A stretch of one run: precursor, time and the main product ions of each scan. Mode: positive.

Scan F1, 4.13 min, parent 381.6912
strong (>30%): 184.0719 293.1763 258.1057 381.6879 104.1104 327.2716 373.6838 294.1454 162.0208 121.0957 109.0679 125.0964 195.1141 372.6815 98.0682 331.1852 137.0603 307.1845

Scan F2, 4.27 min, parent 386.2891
strong (>30%): 386.2896
medium (5-30%): 384.2625 101.0633 261.8266 368.1703 194.0906 231.1738 107.0879 156.9527 147.1127 340.0524 145.1063 327.2173 255.2039 255.1660 369.2085 144.1166 233.0758

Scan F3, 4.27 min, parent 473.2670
strong (>30%): 473.2692 99.0800
medium (5-30%): 241.1928 277.2116 129.0672 456.2437 471.3119 295.2209 151.1107 383.1965 167.1498 264.1283 95.0482 471.1694 143.0875 121.0933 162.0249 259.1316

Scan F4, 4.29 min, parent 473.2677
strong (>30%): 473.2664 295.2273 161.0965 277.2195 157.1196 162.0232 164.1181 120.9031 161.1318 456.2434 164.9213 179.1520 259.2043 306.1920 471.2536 241.2031 257.9649 144.0069

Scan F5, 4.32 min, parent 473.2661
strong (>30%): 179.0492 473.2650 95.0870 89.0601 377.2581 161.1268 277.2176 335.0853 133.1025 314.1956 312.0568 145.0968 179.1420 180.0499 275.1315 303.9630 248.9300 353.2055

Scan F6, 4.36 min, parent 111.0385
strong (>30%): 99.5300 98.5136 90.5237 79.9553

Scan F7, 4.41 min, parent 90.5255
strong (>30%): 88.0219 88.5225 79.0160
medium (5-30%): 85.3475

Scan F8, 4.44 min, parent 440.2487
strong (>30%): 440.2495 198.9787 142.8641 185.0941 191.1084 425.2111 165.0949 173.0793 334.2415 122.1039 365.1859 209.1327 322.1203 260.1375 255.1216 173.0976 207.1051 200.8901

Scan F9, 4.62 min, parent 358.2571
strong (>30%): 358.2555 155.1424 117.0565 339.2721 240.2316 279.8969 299.1851 173.0819 141.0711 207.1395 164.0783 288.9248 171.0870 322.1595
medium (5-30%): 270.1717 342.2077 163.0773 325.2282

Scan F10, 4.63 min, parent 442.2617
strong (>30%): 442.2599 321.2454 187.1444 303.2394 440.2289 166.1233 193.1474 135.1191 188.9572 405.1661 343.1745 421.8237 167.1061 439.3083 141.1278 142.9380 164.0799 380.2719

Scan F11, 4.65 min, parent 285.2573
strong (>30%): 269.2054 91.0541 141.0900 147.1417 203.1760 169.0933 230.8656 103.0757 267.1545 244.9751 271.2216 220.9051 159.1370 175.1568 216.9373 281.8692 120.0914
medium (5-30%): 205.1501

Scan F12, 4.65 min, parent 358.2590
strong (>30%): 163.0759 82.0252 164.0801 243.0529 339.2355 240.2377 307.2191 299.1783
medium (5-30%): 163.0959 298.9960 256.1100 288.9178 307.1947 341.2889 255.0391 252.1835 266.1125 215.1666

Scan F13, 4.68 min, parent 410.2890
strong (>30%): 410.2913
medium (5-30%): 99.0814 391.2116 151.1083 250.1485 134.1021 85.0668 406.7324 100.0467 407.2657 216.1243 368.8955 133.0979 153.0893 377.1926
weak (<5%): 203.1789 231.1772 105.0692

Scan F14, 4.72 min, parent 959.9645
strong (>30%): 959.9622 506.9666 867.2401 182.0856 594.3203 941.3083 770.0281 505.0349 939.9548 422.8575 297.1086 595.2027 331.1199 750.0741 391.8922 433.1181 442.1046 534.0815

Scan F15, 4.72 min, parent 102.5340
strong (>30%): 102.1274
medium (5-30%): 102.0530

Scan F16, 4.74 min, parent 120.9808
strong (>30%): 84.9580 97.0295 88.0219 117.0824

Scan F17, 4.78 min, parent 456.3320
strong (>30%): 456.3309
medium (5-30%): 121.1262 383.2200 441.2447 268.1526 107.0879 215.1434 437.3398 131.0851 186.9188 140.0647 391.2037 127.0718 245.1525 259.2053 282.8881 289.2562 303.0002

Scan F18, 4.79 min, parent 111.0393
strong (>30%): 79.0177 92.9820
medium (5-30%): 99.8598

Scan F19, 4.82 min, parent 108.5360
strong (>30%): 98.5112 90.9441 98.0110

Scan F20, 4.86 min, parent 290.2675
strong (>30%): 290.2646 272.2595 253.0144 254.2434
medium (5-30%): 109.0968 237.0776 242.2415 250.7397 284.8943 244.2630

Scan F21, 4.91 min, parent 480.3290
strong (>30%): 480.3333 206.1307 211.1209 245.1342 241.1166 129.0649 107.0817 105.0650 144.0952 174.0771 221.1563 377.1383
medium (5-30%): 112.0841 195.0861 91.0560 344.0672 163.1111 397.2226

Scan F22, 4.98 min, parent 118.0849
strong (>30%): 118.0847
medium (5-30%): 114.4281 75.6820

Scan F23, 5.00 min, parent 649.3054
strong (>30%): 649.3020 155.0694
medium (5-30%): 181.0756 85.0191 445.9540 140.0671 173.1107 158.0980 338.2769 638.1138 298.2712 383.2238 647.4326 389.1869 376.2086 474.2469 596.3670 217.1059

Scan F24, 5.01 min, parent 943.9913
strong (>30%): 943.9897
medium (5-30%): 773.2469 922.8640 163.1467 674.2858 723.1362 559.2949 750.1716 771.0540 280.8321 596.7407 836.7429 455.1609 175.0779 810.1837 767.3380 915.3907 926.2005

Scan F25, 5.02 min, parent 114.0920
strong (>30%): 114.0925

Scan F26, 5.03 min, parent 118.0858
strong (>30%): 118.0857
medium (5-30%): 86.0523

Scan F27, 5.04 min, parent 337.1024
strong (>30%): 337.0996 220.0344 335.2855 151.1596 158.9715 281.2421 178.0973 140.0647 235.0435 262.9344 335.2144 313.2027 226.9497 275.2601
medium (5-30%): 230.8264 335.2563 183.1143 283.7882

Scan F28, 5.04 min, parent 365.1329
strong (>30%): 365.1350 239.2651 281.1954 252.0037 263.0762 316.1684 188.9190 83.0220 293.1334 349.0967 330.2124
medium (5-30%): 264.1316 329.1693 322.9129 302.8929 296.0199

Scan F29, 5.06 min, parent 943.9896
strong (>30%): 943.9968
medium (5-30%): 689.7616 571.1526 488.0649 439.3791 137.0648 758.6238 773.2360 287.1469 291.1593 932.7095 617.1082 292.1574 449.2723 278.8900 379.2414 881.6594 261.1130

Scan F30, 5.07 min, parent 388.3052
strong (>30%): 388.3008 277.0704 107.0859 323.1772 247.0829 139.0338 287.1603 85.0264 301.1655 259.1828
medium (5-30%): 322.8735 298.1236 386.2339

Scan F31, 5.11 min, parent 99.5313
strong (>30%): 80.9914 88.0219 79.0142
medium (5-30%): 83.9830

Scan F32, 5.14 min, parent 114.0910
strong (>30%): 114.0903
medium (5-30%): 108.2183

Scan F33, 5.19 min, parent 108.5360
strong (>30%): 98.0189 87.0028
medium (5-30%): 84.9971

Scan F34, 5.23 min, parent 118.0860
strong (>30%): 118.0846
medium (5-30%): 90.4311
weak (<5%): 87.4001

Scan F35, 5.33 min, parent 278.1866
strong (>30%): 278.1905 191.0899 149.0222 137.1534 274.9043
medium (5-30%): 82.9424 215.1202 205.0962 242.1830 175.0701 220.1526 220.9319 97.0648 150.0156
weak (<5%): 159.8049 226.8092

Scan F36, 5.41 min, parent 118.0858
strong (>30%): 118.0869
medium (5-30%): 118.0373

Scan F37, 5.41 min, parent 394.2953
strong (>30%): 394.2943 317.1945 392.2876 346.8793 149.0991 189.1596 202.1064 369.2426 140.0695 191.1759
medium (5-30%): 327.9047 262.9248 218.0868 336.2327 347.1830

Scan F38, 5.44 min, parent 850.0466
strong (>30%): 807.9942 675.9912 809.0005 489.3047 246.1435 716.0820 370.3213 544.9743 676.9736 393.2710 227.9303 511.3404 734.1104 267.0508 511.2640 540.1586 795.2595 529.1592

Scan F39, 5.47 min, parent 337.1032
strong (>30%): 337.1075 85.0962 311.1132 294.9677
medium (5-30%): 275.0296 151.0791 249.1436 314.2029 80.9503 205.1247 199.1304 319.2940 255.9386 335.1803 217.0782 220.9320 335.2130 279.0531

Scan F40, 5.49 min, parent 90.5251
strong (>30%): 88.0220 79.0196

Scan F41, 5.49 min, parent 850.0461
strong (>30%): 807.9916 291.6787 155.0708 227.9242 564.3135 236.9646 134.9991 648.9767 254.9726 568.3251 339.9391 718.1580 726.1497 810.0018 483.2945
medium (5-30%): 797.4639 253.9484 439.2837

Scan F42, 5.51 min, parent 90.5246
strong (>30%): 79.5151 88.0220

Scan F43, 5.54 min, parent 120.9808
strong (>30%): 79.0179 88.0239 102.9668
medium (5-30%): 84.9550

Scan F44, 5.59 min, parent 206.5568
strong (>30%): 204.0526 105.0358 189.1459 106.0373 195.0543 197.0107 160.9920
medium (5-30%): 179.0022

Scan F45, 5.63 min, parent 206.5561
strong (>30%): 198.0154 170.1263 191.1250 105.6609 106.2544
medium (5-30%): 140.7408

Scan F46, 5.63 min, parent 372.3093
strong (>30%): 311.1305 370.2937 109.1010 313.2450 75.9227 211.2048 255.1884 206.9250 337.2285 85.0265 135.1192 189.1486 149.0578 237.0808 314.2379 291.0882 255.2326
medium (5-30%): 290.1021

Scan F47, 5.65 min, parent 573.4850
strong (>30%): 573.4819 160.1331 420.2495 553.3594 183.1172 519.1602 413.2250 259.0839 343.1316 215.0823 311.1201 401.2307 419.0889 270.9502
medium (5-30%): 556.3422 571.1531 499.3552 107.0839

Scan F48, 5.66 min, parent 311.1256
strong (>30%): 311.1275 142.9372 293.1949 165.0849 241.0675 259.2215 295.2303 211.1703 221.9140
medium (5-30%): 277.1766 184.9131 227.0847 289.0637 268.9089
weak (<5%): 224.7422

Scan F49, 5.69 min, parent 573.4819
strong (>30%): 573.4838 160.1333
medium (5-30%): 440.3732 321.2755
weak (<5%): 441.3741 142.1247 339.2903 114.0946 340.2938 106.9112 227.1356 529.1381 206.8422 334.3254 161.1367 112.1116 310.2442 343.2095

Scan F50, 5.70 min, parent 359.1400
strong (>30%): 163.0703 328.9207 341.1424 253.1602 80.9450 240.0870 343.0138 189.1104 258.8887 290.8916 302.9797 357.2717 105.0346 325.2607 256.8744 288.9150
medium (5-30%): 343.1445 325.8346

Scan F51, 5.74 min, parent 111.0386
strong (>30%): 88.0257 89.0152 100.0090 108.0199 100.0328
medium (5-30%): 102.9103

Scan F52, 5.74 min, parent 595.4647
strong (>30%): 595.4626
medium (5-30%): 160.1399 592.3693 197.1186 167.1063 163.0733 413.3302 337.2689 315.1162 577.2458 529.0861 259.2088 534.1140 227.1746 258.1313 307.9899 420.8938 283.1894

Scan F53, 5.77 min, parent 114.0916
strong (>30%): 114.0926
medium (5-30%): 76.0596

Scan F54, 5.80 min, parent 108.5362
strong (>30%): 98.5126 97.5119
medium (5-30%): 99.4175

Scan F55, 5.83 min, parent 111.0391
strong (>30%): 88.0239 109.0222 97.0238 87.0030 96.0115 79.0232 111.0424 100.0289 102.0310 74.9748
medium (5-30%): 76.0492 88.9102 104.0469

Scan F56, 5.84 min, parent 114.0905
strong (>30%): 114.0907
medium (5-30%): 76.6155

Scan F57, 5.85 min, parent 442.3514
strong (>30%): 442.3530
medium (5-30%): 421.9547 329.1948 215.0298 333.2032 101.0634 409.1898 85.0283 359.2163 263.2409 272.2082 311.2534 358.1395 120.9929 380.3110 383.2630 123.1188 195.0725

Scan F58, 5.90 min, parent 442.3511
strong (>30%): 442.3504 352.0485 95.0910 144.1001 103.0394
medium (5-30%): 353.9309 313.1802 90.9764 333.8058 359.1295 440.3551 181.1560 288.9217 329.1947 85.0265 137.1254 145.0514 365.2698

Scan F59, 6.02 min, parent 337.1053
strong (>30%): 337.1028
medium (5-30%): 319.2479 253.2141 121.1001 156.1371 177.0776 224.9360 335.3295 253.9041

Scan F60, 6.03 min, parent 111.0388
strong (>30%): 96.0121 79.0214 97.0276 88.0220
medium (5-30%): 99.0135

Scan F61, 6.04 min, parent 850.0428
strong (>30%): 850.0369 495.2409 301.2104 473.9439 808.0088 523.9630 295.9412 472.3829 405.1502 803.8082 205.1302 757.0151 366.1363 807.9052 828.0713 435.3134 809.9858 808.1425

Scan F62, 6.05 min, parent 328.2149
strong (>30%): 248.2530 200.0767 231.2296 267.9154 311.1655 172.9826 163.1112 257.0654
medium (5-30%): 215.1754 309.9044 281.0421 271.2380 286.2717 249.2563 231.8483 215.0967
weak (<5%): 293.2968

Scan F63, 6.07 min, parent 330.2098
strong (>30%): 149.0562 135.0082 106.0598 151.0618 101.0573 159.0141 185.0289 313.1780 249.2405 330.2104 123.1143 140.0647 315.1159 272.8774
medium (5-30%): 289.1445 199.0432 262.9053 323.3631

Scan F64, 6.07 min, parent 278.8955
strong (>30%): 228.9215 115.0542 150.1348 219.2095 155.0806 90.9820 179.1068 80.9467 153.0917 183.1439 149.0186 200.8901 221.0706 234.1362

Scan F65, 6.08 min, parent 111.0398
strong (>30%): 97.0274 91.0313 99.0134 96.0100 88.0241 100.0312 98.9644 87.0038 79.0167 99.8678
medium (5-30%): 87.0844 97.0961 96.0237

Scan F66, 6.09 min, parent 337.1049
strong (>30%): 337.1055 236.8849 290.7050 193.1060 206.9335 199.1555 164.9315 319.2937 322.2381
medium (5-30%): 335.1836 195.1279 304.1987
weak (<5%): 185.0536 284.8172

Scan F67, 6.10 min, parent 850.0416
strong (>30%): 808.0020 809.0096 850.0536 321.9848 247.1954 711.3282
medium (5-30%): 333.1885 847.9824 319.9349 655.3779 657.2010 472.2835 474.9225 519.1417 140.0694 575.1171 90.9801 220.0639

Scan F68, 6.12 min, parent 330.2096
strong (>30%): 149.0590 267.2295 262.9313 82.9388 290.8882 155.0708 177.0219
medium (5-30%): 295.1861

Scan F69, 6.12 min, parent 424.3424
strong (>30%): 424.3424 322.3161 365.1419 161.1395 288.9251
medium (5-30%): 194.9337 407.1776 102.1313 357.1490 417.2149 350.9305 405.1540 219.1391 388.1509 105.0326 101.0574 109.0616 222.9754

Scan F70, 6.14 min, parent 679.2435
strong (>30%): 365.1340 337.1109 641.4179 140.0752 338.1128 645.5226 343.2238 581.3654 223.1210 348.8000 229.1655 263.1249 611.5560 599.8729 232.2119 677.4019 293.0555 607.4041

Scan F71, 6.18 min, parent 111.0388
strong (>30%): 109.0221 97.0334 79.0142
medium (5-30%): 82.0288 80.8716

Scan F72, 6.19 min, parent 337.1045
strong (>30%): 337.1019 212.9940 95.0831 331.2247
medium (5-30%): 171.0740 89.0601 335.3292 140.0671 303.3152 319.0771 309.9079 335.2163 277.9348 301.1621 320.0685 220.8993
weak (<5%): 180.8002

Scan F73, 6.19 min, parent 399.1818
strong (>30%): 399.1761 250.9854 142.9421 229.2013
medium (5-30%): 359.2386 235.1716 315.1018 85.0283 264.2350 397.3020 320.2820 345.2372 341.2046 377.0651 371.1746 380.3224 180.8136 316.1649

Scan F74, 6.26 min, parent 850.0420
strong (>30%): 807.9940 248.9175 375.2686 850.0466 387.1685 485.7974 506.3447 756.3593 188.1521 590.1116
medium (5-30%): 419.2760 675.9754 373.0307 433.2009 555.3672 741.1017 744.9924 613.0461

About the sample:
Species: Homo sapiens
Mass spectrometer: maXis
Study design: Skin swabs from healthy volunteers were collected weekly over 9 weeks while beauty product use was stopped, then a set of common products was applied, then normal routines resumed. The study asks how personal care products change skin chemistry and how long their ingredients persist.
Sample: clinical group: healthy; time: week 9; treatment: personal products resumed; method: C18 positive ESI, maXis Q-TOF; material: skin swab, Armpit
Study: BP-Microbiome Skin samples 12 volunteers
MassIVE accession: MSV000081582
